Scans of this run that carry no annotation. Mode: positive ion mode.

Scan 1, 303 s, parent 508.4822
59.0626 | 27
69.0737 | 3
88.1147 | 14
100.1094 | 3
100.1235 | 3
118.1232 | 18
407.3090 | 4
508.4771 | 100

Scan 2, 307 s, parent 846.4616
184.0712 | 7
367.1935 | 31
455.3179 | 4
503.1839 | 4
663.4894 | 13
759.4275 | 91
787.4796 | 34
788.6031 | 5
788.6367 | 4
846.4622 | 100

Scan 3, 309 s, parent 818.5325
184.0726 | 87
623.5035 | 58
635.4855 | 7
730.4954 | 9
760.5321 | 7
760.5793 | 19
782.5669 | 6
782.6021 | 11
784.5822 | 74
800.5756 | 100

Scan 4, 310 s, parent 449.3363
59.0621 | 65
350.3379 | 5
350.3657 | 2
419.2455 | 2
449.3371 | 100

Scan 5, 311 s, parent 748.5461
184.0729 | 16
359.2639 | 2
364.2671 | 2
385.2743 | 2
549.4863 | 1
565.4215 | 1
575.5111 | 1
576.4996 | 8
746.1984 | 1
748.5411 | 100

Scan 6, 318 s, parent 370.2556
118.9251 | 7
135.9298 | 5
162.9472 | 26
222.0183 | 11
241.1224 | 4
262.2507 | 21
294.2180 | 9
361.2509 | 20
361.2719 | 4
370.2588 | 100

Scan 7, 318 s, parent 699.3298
184.0756 | 77
262.2601 | 12
519.4976 | 74
681.5562 | 100

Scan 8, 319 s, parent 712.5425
184.0733 | 37
500.4850 | 7
540.4777 | 22
571.4652 | 5
664.4628 | 32
665.4618 | 5
665.4915 | 7
701.5594 | 100
702.5621 | 26
712.5362 | 39

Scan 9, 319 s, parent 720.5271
184.0724 | 3
461.7903 | 2
500.4814 | 10
501.4880 | 3
518.4985 | 10
519.5009 | 3
680.4380 | 2
690.9977 | 5
691.5017 | 3
720.5341 | 100

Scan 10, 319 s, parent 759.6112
184.0735 | 28
701.5586 | 100

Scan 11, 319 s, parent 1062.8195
184.0736 | 17
557.5353 | 2
664.4731 | 15
701.5571 | 100
702.5590 | 16
723.5441 | 71
724.5330 | 7
724.5571 | 7
1045.6908 | 6
1062.8207 | 45

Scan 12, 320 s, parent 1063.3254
184.0723 | 19
540.4777 | 7
664.4651 | 17
665.4679 | 9
701.5612 | 91
702.5633 | 53
703.5654 | 6
723.5399 | 81
724.5427 | 39
1063.3225 | 100

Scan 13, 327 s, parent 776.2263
184.0742 | 11
281.0515 | 17
341.0212 | 16
355.0702 | 40
371.1021 | 33
429.0891 | 20
445.1221 | 21
503.1052 | 13
741.1981 | 13
776.2273 | 100

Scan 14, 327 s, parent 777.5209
281.0537 | 12
341.0198 | 11
355.0689 | 24
356.0695 | 21
371.1024 | 21
372.1021 | 27
430.0859 | 15
504.1091 | 13
742.2067 | 13
777.5303 | 100

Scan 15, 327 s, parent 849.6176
184.0748 | 52
341.1798 | 12
342.1905 | 12
621.4956 | 18
625.5251 | 13
664.5436 | 12
762.4457 | 100
762.5652 | 20
791.5477 | 13
831.5515 | 18

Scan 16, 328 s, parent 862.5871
184.0739 | 12
585.5239 | 52
677.5523 | 3
804.5552 | 100
845.5553 | 18
862.5785 | 48

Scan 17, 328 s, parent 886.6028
184.0744 | 9
701.5445 | 4
828.5493 | 100
886.6097 | 19

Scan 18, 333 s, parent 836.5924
184.0730 | 24
651.5336 | 35
695.4996 | 51
778.5364 | 100
818.6038 | 6

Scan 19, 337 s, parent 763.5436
184.0731 | 7
578.5217 | 15
621.4841 | 9
622.4910 | 100

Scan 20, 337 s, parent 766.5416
184.0726 | 8
577.5173 | 100
623.5005 | 37
625.5121 | 8
749.5200 | 13
766.5387 | 72

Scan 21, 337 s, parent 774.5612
184.0730 | 12
575.5052 | 1
589.5179 | 9
599.4924 | 1
599.5153 | 2
601.5162 | 29
633.4852 | 8
723.5475 | 1
757.5410 | 2
774.5566 | 100

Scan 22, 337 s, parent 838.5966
184.0740 | 17
625.5222 | 1
653.5446 | 3
695.4816 | 1
696.4995 | 1
697.5082 | 7
780.5527 | 26
805.5505 | 1
838.5902 | 100

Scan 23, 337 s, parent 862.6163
184.0745 | 13
264.2696 | 11
502.4981 | 5
520.5089 | 28
538.5205 | 4
682.5608 | 15
700.5709 | 5
804.5540 | 100
844.6152 | 34
862.6154 | 56

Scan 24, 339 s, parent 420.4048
77.0252 | 17
118.0876 | 20
225.2565 | 26
300.2923 | 92
301.2794 | 48
325.0441 | 43
342.3369 | 44
343.3217 | 60
360.3505 | 100
420.4103 | 62

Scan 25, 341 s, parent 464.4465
74.1089 | 2
121.1036 | 2
153.0926 | 4
169.0881 | 8
405.3690 | 30
405.3879 | 4
417.3387 | 4
447.3730 | 5
447.4224 | 56
464.4507 | 100

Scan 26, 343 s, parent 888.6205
184.0741 | 11
341.3036 | 3
342.3090 | 3
627.5296 | 12
628.5375 | 71
703.5662 | 2
830.5689 | 100

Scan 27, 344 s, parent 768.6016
184.0737 | 13
577.5173 | 17
578.5199 | 22
579.5248 | 100
625.5151 | 15
627.5287 | 11
751.5357 | 11

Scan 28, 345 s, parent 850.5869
184.0742 | 14
651.5332 | 11
763.4675 | 2
790.5297 | 2
791.5302 | 1
792.5543 | 16
830.5623 | 6
832.5762 | 1
832.6029 | 1
850.5834 | 100

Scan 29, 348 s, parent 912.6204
184.0770 | 7
627.5405 | 20
628.5312 | 8
780.5511 | 5
781.5458 | 3
813.5596 | 8
852.4675 | 4
854.5741 | 100
854.6225 | 6
912.6282 | 43

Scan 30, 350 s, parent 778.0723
184.0732 | 100
185.0780 | 10
595.4725 | 21
627.5236 | 9
666.4763 | 15
669.4700 | 10
703.5711 | 52
704.5837 | 14
725.5561 | 46
726.5572 | 9

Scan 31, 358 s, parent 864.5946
184.0732 | 24
806.5681 | 97
864.5917 | 100

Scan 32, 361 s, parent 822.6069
184.0722 | 17
623.5011 | 1
681.5176 | 1
764.5543 | 12
819.9662 | 1
822.5967 | 100

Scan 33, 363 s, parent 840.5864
184.0745 | 18
655.5561 | 4
699.5283 | 2
782.5680 | 66
806.5647 | 1
840.5898 | 100

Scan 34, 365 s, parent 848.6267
125.0001 | 3
184.0739 | 48
562.3495 | 3
623.5040 | 5
624.5014 | 16
627.5349 | 32
706.5450 | 5
747.5412 | 2
790.5751 | 100
845.8818 | 3

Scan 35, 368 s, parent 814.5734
184.0729 | 17
550.3297 | 1
628.5374 | 1
629.5471 | 16
673.5143 | 8
806.5655 | 28
811.9711 | 1
814.5691 | 100

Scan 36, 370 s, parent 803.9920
184.0735 | 56
185.0786 | 7
621.5040 | 4
623.5012 | 6
662.5363 | 5
745.4974 | 4
782.5703 | 68
783.5715 | 100
784.5704 | 40
784.6130 | 7

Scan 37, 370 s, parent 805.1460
184.0731 | 100
367.2008 | 10
621.4836 | 19
622.5009 | 15
624.5071 | 9
746.4909 | 22
782.5693 | 33
784.5657 | 10
785.5736 | 10
786.5941 | 13

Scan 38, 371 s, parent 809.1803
125.0002 | 4
184.0731 | 100
185.0763 | 33
186.0775 | 17
806.9958 | 4

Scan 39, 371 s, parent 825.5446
184.0733 | 7
478.3304 | 12
527.2941 | 3
550.3275 | 17
623.4983 | 3
627.5336 | 3
697.4152 | 5
806.5701 | 6
808.5803 | 3
825.5440 | 100

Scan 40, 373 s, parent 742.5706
184.0738 | 17
313.2743 | 4
314.2789 | 5
315.2811 | 3
599.5058 | 8
600.5073 | 13
601.5118 | 100

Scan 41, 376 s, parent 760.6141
86.0978 | 2
125.0001 | 6
184.0733 | 100
185.0762 | 48
186.0778 | 22
758.1461 | 9

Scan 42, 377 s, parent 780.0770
184.0733 | 100
185.0767 | 12
575.5042 | 8
597.4845 | 33
624.5072 | 8
721.4825 | 49
758.5683 | 32
759.5711 | 41
760.5750 | 17
761.5710 | 4

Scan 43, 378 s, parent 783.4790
86.0985 | 3
125.0008 | 8
184.0739 | 100
185.0764 | 38
497.3403 | 3
781.0710 | 12

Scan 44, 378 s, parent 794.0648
184.0737 | 87
185.0761 | 10
605.5503 | 63
650.5217 | 18
651.5263 | 27
652.5292 | 100
653.5291 | 56
758.5703 | 10
759.5723 | 7
781.5476 | 6

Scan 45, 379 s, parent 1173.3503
758.5712 | 49
759.5740 | 65
780.5449 | 75
781.5443 | 39
782.5554 | 36
782.5858 | 32
806.5583 | 47
807.5651 | 23
808.5891 | 24
1173.3373 | 100

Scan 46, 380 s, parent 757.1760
125.0000 | 5
184.0726 | 100
185.0769 | 15
186.0832 | 8
575.5117 | 5
576.4975 | 5
599.5020 | 9
616.5117 | 11
733.5696 | 10
740.5128 | 7

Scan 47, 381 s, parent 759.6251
86.0985 | 4
125.0006 | 11
166.0629 | 2
184.0733 | 100
184.9615 | 4
185.0756 | 41
496.3379 | 3
497.3409 | 3
576.5046 | 2
757.1484 | 14

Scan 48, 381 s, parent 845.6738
184.0730 | 12
758.5681 | 100

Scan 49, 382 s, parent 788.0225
125.0000 | 4
184.0736 | 100
185.0769 | 32
186.0777 | 25
603.5316 | 22
647.5048 | 20
745.4926 | 3
785.0910 | 4

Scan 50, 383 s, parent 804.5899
184.0737 | 17
576.5082 | 1
621.4870 | 2
649.5166 | 10
717.5257 | 1
745.4770 | 2
782.5665 | 1
783.5750 | 1
784.5861 | 2
804.5834 | 100

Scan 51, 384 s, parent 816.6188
184.0734 | 71
631.5625 | 10
675.5342 | 41
758.5679 | 100
806.5673 | 2
807.5710 | 2
808.5839 | 14
813.9832 | 2

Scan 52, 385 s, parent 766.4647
184.0732 | 3
203.1794 | 2
265.2529 | 2
330.2795 | 3
339.2890 | 18
623.5258 | 2
625.5161 | 100
627.1566 | 3
764.0922 | 2

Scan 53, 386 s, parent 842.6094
184.0736 | 22
657.5737 | 5
701.5499 | 4
784.5854 | 91
842.6177 | 100

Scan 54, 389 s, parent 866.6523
184.0723 | 17
626.5144 | 11
681.5788 | 21
725.5593 | 3
763.4615 | 4
766.5575 | 3
767.5416 | 13
783.5870 | 7
806.4649 | 2
808.5839 | 100

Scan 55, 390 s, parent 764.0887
184.0741 | 17
579.5381 | 11
623.5009 | 100

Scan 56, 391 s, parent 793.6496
86.0984 | 5
125.0005 | 12
166.0632 | 3
184.0729 | 100
184.8575 | 5
184.9616 | 6
185.0752 | 39
483.3647 | 4
652.5365 | 14
791.0601 | 20

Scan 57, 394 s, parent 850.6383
184.0740 | 12
626.5245 | 2
792.5905 | 100
850.6425 | 19

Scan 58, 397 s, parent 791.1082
184.0738 | 58
185.0760 | 5
427.2870 | 4
428.2882 | 3
605.5507 | 16
606.5539 | 30
649.5184 | 46
650.5210 | 100
731.5035 | 3
732.5035 | 3

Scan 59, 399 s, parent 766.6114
184.0736 | 12
341.3057 | 11
625.5174 | 100

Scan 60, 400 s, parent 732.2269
124.9993 | 4
184.0737 | 100
185.0773 | 10
551.5006 | 5
589.5115 | 9
590.5095 | 10
590.5342 | 6
591.5286 | 24
730.2624 | 2

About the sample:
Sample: run type: pooled QC
Data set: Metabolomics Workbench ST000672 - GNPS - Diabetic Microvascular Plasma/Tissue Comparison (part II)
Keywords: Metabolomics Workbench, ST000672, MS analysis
